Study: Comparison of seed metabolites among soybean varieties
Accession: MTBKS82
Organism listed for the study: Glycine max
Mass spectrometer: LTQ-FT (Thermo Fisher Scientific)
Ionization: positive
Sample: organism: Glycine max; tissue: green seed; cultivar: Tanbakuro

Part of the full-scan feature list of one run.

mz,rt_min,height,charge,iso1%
338.342,43.80,9.0e3,-,-
235.180,44.09,1.9e4,-,-
235.180,44.22,2.0e4,-,-
338.342,44.30,1.4e4,-,-
235.180,44.89,1.8e4,1,15
380.032,44.89,1.1e4,-,-
235.181,45.07,1.8e4,1,17
583.415,45.47,7.4e3,-,-
235.180,45.70,1.8e4,-,-
778.538,45.78,1.4e4,1,39
235.180,45.92,1.9e4,-,-
857.519,45.92,9.8e3,1,65
380.032,46.14,1.2e4,-,-
712.536,46.86,6.8e3,1,37
1101.697,46.95,2.1e4,1,72
1103.704,47.48,5.7e3,-,-
235.180,47.53,2.0e4,1,18
696.468,47.65,9.2e3,-,-
391.284,47.78,2.5e4,1,23
380.032,47.78,1.4e4,-,-
376.038,48.17,2.6e4,-,-
695.465,48.17,2.1e4,-,-
740.523,48.17,1.8e4,1,38
1132.742,48.21,1.4e4,-,-
380.032,48.25,1.3e4,-,-
235.180,48.30,2.1e4,-,-
235.180,48.70,1.8e4,-,-
235.181,48.83,1.7e4,-,-
380.032,49.19,1.1e4,-,-
235.180,49.70,1.8e4,1,17
380.032,49.97,1.1e4,-,-
449.266,50.19,6.2e3,-,-
235.180,50.46,1.9e4,-,-
1133.745,50.55,1.1e4,-,-
717.527,50.69,8.4e3,-,-
235.181,51.00,1.6e4,1,18
716.523,51.00,1.5e4,-,-
235.180,51.10,1.7e4,-,-
235.180,51.28,2.0e4,-,-
380.032,51.28,1.3e4,-,-
756.554,51.36,5.7e3,1,40
794.578,51.54,8.9e3,-,-
235.181,51.68,1.8e4,-,-
380.032,51.72,1.2e4,1,24
599.410,51.95,1.2e4,1,27
235.180,52.62,2.2e4,-,-
380.032,52.79,1.4e4,-,-
235.180,53.01,2.1e4,-,-
380.032,53.49,1.3e4,-,-
1123.677,53.58,2.4e4,-,-
235.180,53.58,2.2e4,-,-
665.526,53.58,1.1e4,1,46
431.352,53.58,5.8e3,1,25
235.180,53.94,2.2e4,-,-
282.279,54.06,2.5e4,1,19
897.628,54.14,1.3e4,1,58
235.180,54.27,2.1e4,-,-
235.181,54.59,2.0e4,-,-
714.552,54.73,1.8e4,1,55
235.181,54.82,1.8e4,1,4
614.486,54.86,8.8e3,1,14
792.563,54.86,8.8e3,1,71
775.536,54.95,7.7e3,1,51
613.483,55.00,2.3e4,-,-
235.180,55.22,2.1e4,-,-
235.181,55.31,1.8e4,-,-
380.032,55.36,1.2e4,1,22
235.180,55.95,2.2e4,-,-
1124.680,55.95,1.6e4,1,40
1123.707,55.99,7.1e3,-,-
235.180,56.42,2.1e4,-,-
1123.705,56.46,7.0e3,1,77
714.552,56.60,1.3e4,1,48
1139.654,56.64,3.8e4,1,66
1132.741,56.64,2.7e4,1,75
716.523,56.64,6.6e3,1,51
857.519,56.69,1.0e4,-,-
695.465,56.73,1.7e4,1,60
1143.540,56.73,6.0e3,-,-
775.941,56.77,4.9e4,1,12
776.142,56.77,4.4e4,-,-
775.741,56.77,4.1e4,1,22
969.675,56.77,3.3e4,1,24
776.342,56.77,3.0e4,-,-
969.424,56.77,2.8e4,2,85
775.541,56.77,2.0e4,-,-
776.542,56.77,2.0e4,-,-
970.176,56.77,1.7e4,-,-
969.174,56.77,1.4e4,-,-
775.965,56.77,7.5e3,-,-
775.901,56.77,7.5e3,-,-
775.700,56.77,6.6e3,-,-
779.342,56.77,6.0e3,-,-
1292.234,56.77,5.6e3,-,-
